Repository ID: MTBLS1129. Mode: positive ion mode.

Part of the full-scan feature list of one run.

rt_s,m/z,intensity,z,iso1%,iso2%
129,456.245,9.2e3,-,-,-
129,521.269,7.4e3,2,51,-
129,132.101,5.2e3,-,-,-
129,212.090,5.0e3,-,-,-
129,460.752,4.9e3,-,-,-
129,461.251,1.2e4,-,-,-
130,128.019,1.4e4,-,-,-
130,203.112,7.0e3,-,-,-
130,185.023,6.5e3,-,-,-
130,404.223,6.5e3,3,44,-
130,533.256,5.2e3,-,-,-
130,330.166,8.8e3,-,-,-
130,416.286,5.8e3,-,-,-
130,263.154,5.0e3,2,34,-
130,390.203,1.0e4,3,60,-
130,219.053,1.0e4,-,-,-
130,260.195,5.0e3,-,-,-
131,243.133,5.7e3,-,-,-
131,157.084,5.3e3,-,-,-
131,355.673,6.8e3,-,-,-
132,612.818,1.1e4,2,63,-
132,302.415,9.0e3,-,-,-
132,345.197,8.5e3,1,16,-
132,421.532,8.1e3,3,63,-
132,490.785,6.8e3,-,-,-
132,410.723,6.2e3,-,-,-
132,302.664,6.1e3,-,-,-
132,306.918,5.0e3,-,-,-
132,207.110,1.5e4,-,-,-
132,284.168,7.7e3,-,-,-
132,389.238,5.4e3,-,-,-
132,378.217,5.3e3,2,37,-
132,361.170,8.6e3,-,-,-
132,384.558,8.4e3,3,67,-
132,218.151,6.1e3,-,-,-
132,374.200,7.6e3,-,-,-
132,154.990,6.1e3,-,-,-
132,272.936,5.1e3,-,-,-
133,433.565,9.4e3,3,69,-
133,543.277,9.2e3,-,-,-
133,254.135,1.0e4,-,-,-
133,482.758,8.0e3,-,-,-
133,173.081,7.0e3,-,-,-
133,132.101,6.4e3,-,-,-
133,186.558,4.9e3,-,-,-
133,593.329,2.1e4,1,28,-
133,446.259,2.1e4,1,26,-
133,316.143,1.6e4,2,28,-
133,403.558,1.2e4,3,76,-
133,203.066,8.6e3,-,-,-
133,195.061,7.2e3,-,-,-
133,372.706,4.9e3,-,-,-
134,439.224,6.2e3,-,-,-
134,373.202,6.0e3,-,-,-
134,384.186,3.0e4,2,34,-
134,729.411,2.3e4,-,-,-
134,630.344,1.6e4,1,28,-
134,256.459,1.4e4,-,-,-
134,356.205,1.0e4,2,41,-
134,302.686,8.2e3,-,-,-
134,472.756,7.9e3,-,-,-
134,554.302,7.7e3,3,83,-
134,213.160,7.4e3,-,-,-
134,585.291,7.0e3,1,31,-
134,430.227,5.7e3,-,-,-
134,302.195,2.9e4,-,-,-
134,485.358,7.6e3,-,-,-
134,585.285,6.9e3,1,31,-
134,391.690,6.1e3,-,-,-
135,402.187,7.4e3,2,42,-
135,606.321,5.2e3,2,59,-
135,427.219,5.0e3,-,-,-
135,578.303,5.3e3,-,-,-
135,480.259,5.1e3,2,54,-
135,206.047,5.4e3,-,-,-
135,236.073,5.2e3,-,-,-
136,586.340,1.0e4,2,56,-
136,532.283,9.9e3,1,31,-
136,279.092,7.0e3,-,-,-
136,118.122,5.7e3,-,-,-
136,142.976,2.2e4,-,-,-
136,229.155,1.8e4,-,-,-
136,255.944,1.1e4,-,-,-
136,270.191,6.9e3,-,-,-
136,364.720,6.7e3,-,-,-
136,272.933,6.0e3,-,-,-
136,239.966,5.4e3,-,-,-
136,364.966,5.7e3,-,-,-
136,428.260,5.1e3,-,-,-
137,476.758,1.9e4,2,51,-
137,318.175,1.4e4,3,49,-
137,555.793,6.5e3,2,58,-
137,523.685,6.4e3,-,-,-
137,308.687,5.3e3,-,-,-
137,523.881,4.9e3,-,-,-
137,500.923,1.3e4,3,75,-
137,359.656,7.7e3,2,41,-
137,680.359,6.8e3,-,-,-
137,366.191,6.0e3,3,69,-
138,340.686,2.6e4,2,35,-
138,446.259,1.7e4,-,-,-
138,464.270,5.5e3,1,33,-
138,503.620,1.2e4,3,85,-
138,239.149,1.0e4,-,-,-
138,262.133,8.3e3,-,-,-
138,377.967,7.4e3,2,43,-
138,378.219,6.0e3,2,31,-
138,145.075,5.1e3,-,-,-
138,136.061,1.7e4,-,-,-
138,561.817,1.1e4,-,-,-
138,392.705,8.4e3,2,36,-
138,543.812,7.7e3,2,80,-
138,561.566,7.7e3,2,75,-
138,320.078,6.9e3,-,-,-
138,588.819,6.8e3,-,-,-
138,392.956,6.2e3,-,-,-
138,375.187,1.8e4,1,16,-
138,571.307,1.1e4,-,-,-
138,592.510,8.9e3,-,-,-
138,571.058,8.5e3,2,40,-
138,544.061,8.3e3,-,-,-
138,592.710,6.5e3,-,-,-
138,257.975,5.9e3,-,-,-
138,592.309,5.8e3,-,-,-
138,364.956,5.8e3,-,-,-
138,347.691,4.9e3,-,-,-
139,443.759,7.6e3,2,52,-
139,569.069,6.4e3,2,81,-
139,381.208,5.6e3,3,50,-
139,502.263,5.0e3,-,-,-
139,551.563,7.7e3,-,-,-
139,551.308,6.4e3,2,79,-
139,373.234,5.6e3,-,-,-
139,615.331,7.3e3,-,-,-
139,629.366,6.8e3,1,35,-
139,537.789,6.6e3,-,-,-
139,423.256,6.5e3,2,40,-
140,348.177,3.5e4,1,17,-
140,229.155,2.1e4,-,-,-
140,346.221,1.3e4,-,-,-
140,276.181,9.3e3,-,-,-
140,615.123,9.0e3,-,-,-
140,217.080,8.1e3,-,-,-
140,615.323,7.6e3,-,-,-
140,614.927,5.8e3,-,-,-
140,448.241,5.6e3,-,-,-
140,447.989,5.1e3,2,53,-
140,651.348,5.0e3,-,-,-
140,227.078,3.4e4,1,13,-
140,289.049,2.8e4,-,-,-
140,243.184,2.3e4,-,-,-
140,302.082,5.8e3,-,-,-
140,290.056,5.5e3,-,-,-
140,142.065,3.0e4,-,-,-
140,130.065,2.9e4,1,15,-
140,243.044,1.6e4,-,-,-
140,447.137,1.6e4,-,-,-
140,160.075,1.3e4,-,-,-
140,306.039,1.3e4,-,-,-
140,284.071,9.7e3,-,-,-
140,586.298,9.5e3,2,50,-
140,622.330,9.2e3,-,-,-
140,91.054,8.3e3,-,-,-
140,329.194,7.8e3,-,-,-
140,373.002,7.7e3,-,-,-
140,586.548,6.5e3,-,-,-
140,341.013,6.1e3,-,-,-
140,493.288,5.5e3,2,59,-
140,548.941,5.0e3,3,118,-
141,261.143,1.9e4,-,-,-
141,389.201,1.4e4,-,-,-
141,853.467,7.0e3,-,-,-
141,622.073,6.5e3,2,99,-
141,586.053,5.0e3,-,-,-
141,498.062,4.9e3,-,-,-
141,831.485,9.2e3,-,-,-
141,329.198,7.5e3,-,-,-
141,875.455,7.4e3,-,-,-
141,318.166,6.8e3,-,-,-
141,590.312,2.1e4,2,36,-
141,435.227,1.3e4,2,41,-
141,366.185,1.2e4,3,57,-
141,472.452,9.2e3,-,-,-
141,376.174,8.6e3,-,-,-
141,290.486,7.1e3,3,53,-
141,434.580,6.7e3,3,49,-
141,548.768,6.1e3,2,97,-
141,449.222,6.0e3,-,-,-
141,523.678,5.4e3,-,-,-
142,708.358,3.6e4,2,43,-
142,708.608,3.0e4,-,-,-
142,708.107,2.3e4,2,116,-
142,566.689,1.8e4,-,-,-
142,590.063,1.7e4,2,81,-
142,574.480,1.1e4,-,-,-
142,717.846,8.7e3,-,-,-
142,574.682,8.1e3,-,-,-
142,574.280,7.9e3,-,-,-
142,472.251,7.6e3,-,-,-
142,654.340,7.4e3,-,-,-
142,717.600,7.4e3,2,95,-
142,472.655,6.6e3,-,-,-
142,654.089,5.9e3,2,94,-
142,567.498,5.5e3,-,-,-
142,574.885,5.4e3,-,-,-
142,326.191,5.3e3,-,-,-
142,566.893,2.8e4,-,-,-
142,567.090,2.2e4,-,-,-
142,590.057,1.4e4,2,98,-
142,567.292,1.2e4,-,-,-
142,590.809,6.6e3,-,-,-
142,325.939,5.5e3,-,-,-
142,487.260,5.2e3,2,87,-
142,734.300,2.8e4,1,29,-
142,386.630,2.4e4,2,34,-
142,410.228,1.2e4,2,49,-
143,441.332,1.1e4,1,27,-
143,475.257,7.4e3,-,-,-
143,335.855,5.2e3,-,-,-
143,475.250,9.1e3,2,64,-
143,475.505,8.5e3,-,-,-
143,228.591,7.6e3,-,-,-
143,718.370,7.1e3,-,-,-
143,633.330,6.4e3,3,107,-
143,332.182,1.1e4,-,-,-
143,379.630,8.9e3,-,-,-
143,418.229,8.4e3,-,-,-
143,682.045,8.4e3,3,124,-
143,358.208,5.4e3,-,-,-
143,534.291,3.5e4,3,77,-
143,400.971,2.1e4,-,-,-
143,401.220,1.7e4,-,-,-
143,332.179,9.3e3,-,-,-
143,401.478,7.6e3,-,-,-
144,437.261,2.9e4,2,44,-
144,561.537,9.2e3,-,-,-
144,443.237,7.4e3,2,55,-
144,443.489,6.3e3,-,-,-
144,476.996,5.3e3,-,-,-
144,507.519,5.2e3,-,-,-
144,692.042,7.9e3,3,125,-
144,561.286,7.8e3,2,77,-
144,590.981,5.1e3,3,68,-
144,618.813,1.2e4,-,-,-
144,618.566,8.5e3,2,90,-
144,500.767,7.1e3,-,-,-
144,500.518,6.5e3,2,66,-
145,590.301,1.2e4,-,-,-
145,360.683,8.5e3,-,-,-
145,448.745,6.4e3,2,76,-
145,473.260,5.4e3,-,-,-
145,389.547,9.6e3,3,46,-
145,132.101,7.9e3,-,-,-
145,279.096,7.3e3,-,-,-
145,442.558,3.4e4,3,63,-
145,390.187,1.9e4,1,19,-
145,362.192,1.8e4,-,-,-
145,630.824,6.0e3,2,60,-
145,372.176,5.8e3,-,-,-
146,676.338,1.3e4,-,-,-
146,718.306,1.1e4,1,39,-
146,676.083,1.0e4,2,108,-
146,378.631,9.1e3,-,-,-
146,558.290,8.4e3,-,-,-
146,622.317,8.1e3,-,-,-
146,487.258,6.0e3,2,61,-
146,530.286,5.6e3,3,58,-
146,352.149,5.1e3,-,-,-
146,288.169,1.0e4,2,32,-
146,505.276,9.9e3,3,74,-
146,558.043,7.4e3,2,69,-
146,549.757,6.9e3,-,-,-
146,572.285,6.9e3,3,75,-
146,366.841,5.8e3,-,-,-
146,283.175,1.9e4,-,-,-
146,487.514,5.0e3,-,-,-
147,686.316,1.5e4,-,-,-
147,362.637,9.6e3,-,-,-
147,155.155,2.2e4,-,-,-
147,372.459,1.8e4,2,33,-
147,496.279,1.5e4,3,92,-
147,372.711,1.4e4,2,26,-
147,517.303,5.4e3,-,-,-
147,316.212,9.4e3,-,-,-
148,548.949,6.7e3,3,83,-
148,257.979,5.1e3,-,-,-
148,335.896,5.1e3,-,-,-
148,434.875,2.6e4,3,64,-
148,651.807,2.0e4,2,66,-
148,447.523,1.5e4,3,67,-
148,405.218,6.0e3,-,-,-
149,506.268,1.4e4,2,62,-
149,470.723,8.1e3,-,-,-
149,488.283,8.1e3,1,24,-
149,417.244,6.9e3,-,-,-
149,405.417,6.6e3,-,-,-
149,443.690,6.1e3,-,-,-
149,617.326,6.0e3,-,-,-
149,454.727,5.6e3,-,-,-
149,675.021,5.3e3,3,80,-
149,298.040,5.2e3,-,-,-
149,687.325,3.3e4,2,60,-
149,471.206,2.4e4,3,69,-
149,353.653,1.1e4,2,35,-
149,333.877,9.2e3,3,52,-
149,430.886,9.1e3,3,73,-
149,353.906,8.3e3,-,-,-
149,466.213,6.0e3,-,-,-
149,479.203,5.2e3,-,-,-
149,477.561,2.5e4,3,61,-
149,494.622,8.5e3,3,76,-
149,301.119,6.4e3,-,-,-
149,371.221,5.8e3,-,-,-
149,706.302,5.6e3,1,50,-
149,372.192,5.3e3,-,-,-
149,424.899,1.2e4,3,86,-
149,384.772,7.6e3,2,53,-
149,715.833,5.9e3,1,37,-
150,174.021,1.6e4,-,-,-
150,771.872,1.5e4,2,99,-
150,467.598,9.4e3,-,-,-
150,515.587,6.3e3,-,-,-
150,400.176,6.1e3,-,-,-
150,505.265,5.9e3,-,-,-
150,522.287,5.7e3,-,-,-
150,779.854,2.0e4,2,79,-
150,514.916,1.1e4,-,-,-
150,532.892,1.1e4,3,78,-
150,507.595,9.3e3,3,79,-
150,382.160,7.5e3,-,-,-
150,454.246,6.5e3,-,-,-
150,430.231,5.4e3,2,43,-
150,465.234,8.8e3,-,-,-
151,188.071,2.3e4,1,12,-
151,247.144,1.4e4,-,-,-
151,344.181,8.6e3,-,-,-
151,257.975,4.9e3,-,-,-
151,198.940,1.9e4,-,-,-
151,285.100,1.4e4,-,-,-
151,188.919,1.3e4,-,-,-
151,231.908,1.0e4,-,-,-
151,120.080,9.3e3,-,-,-
151,585.374,8.0e3,-,-,-
151,391.722,6.6e3,2,60,-
151,366.232,5.6e3,-,-,-
152,429.203,1.9e4,-,-,-
152,392.927,3.6e4,-,-,-
152,393.177,1.4e4,-,-,-
152,517.909,1.3e4,3,103,-
152,535.882,1.1e4,-,-,-
152,784.342,1.1e4,2,73,-
152,402.164,9.9e3,-,-,-
152,490.216,8.2e3,-,-,-
152,402.417,7.4e3,-,-,-
152,530.560,6.4e3,-,-,-
152,776.859,6.2e3,-,-,-
152,388.935,6.1e3,2,33,-
152,785.354,5.5e3,-,-,-
152,295.129,2.1e4,1,15,-
153,594.805,1.7e4,2,62,-
153,472.793,8.4e3,-,-,-
153,409.521,7.8e3,3,64,-
153,166.085,5.3e3,-,-,-
153,405.564,5.0e3,-,-,-
153,820.902,1.5e4,2,85,-
153,405.223,8.1e3,-,-,-
153,424.171,6.6e3,-,-,-
153,839.875,6.3e3,2,89,-
153,471.219,5.7e3,2,51,-
153,130.158,5.1e3,-,-,-
153,588.778,5.0e3,-,-,-
153,327.201,2.6e4,1,17,-
153,560.253,1.6e4,3,86,-
153,396.174,7.7e3,-,-,-
153,667.316,5.5e3,-,-,-
154,344.227,1.6e4,-,-,-
154,255.945,1.2e4,-,-,-
154,366.166,5.8e3,-,-,-
154,365.156,5.2e3,-,-,-
154,481.225,2.8e4,2,45,-
154,464.845,1.0e4,-,-,-
154,519.248,9.3e3,2,50,-
154,465.047,7.3e3,-,-,-
154,580.804,6.8e3,-,-,-
154,580.558,5.2e3,-,-,-
154,236.999,5.1e3,-,-,-
154,378.160,1.9e4,3,51,-
155,463.908,1.3e4,3,66,-
155,156.041,8.7e3,-,-,-
155,566.731,7.7e3,2,51,-
155,372.220,7.1e3,2,49,-
155,358.199,1.2e4,-,-,-
155,491.752,1.0e4,2,42,-
155,578.797,4.9e3,-,-,-
155,239.966,5.8e3,-,-,-
156,401.836,2.6e4,3,52,-
156,246.170,2.2e4,-,-,-
156,459.987,1.3e4,2,60,-
156,460.240,1.2e4,-,-,-
156,602.247,8.7e3,2,59,-
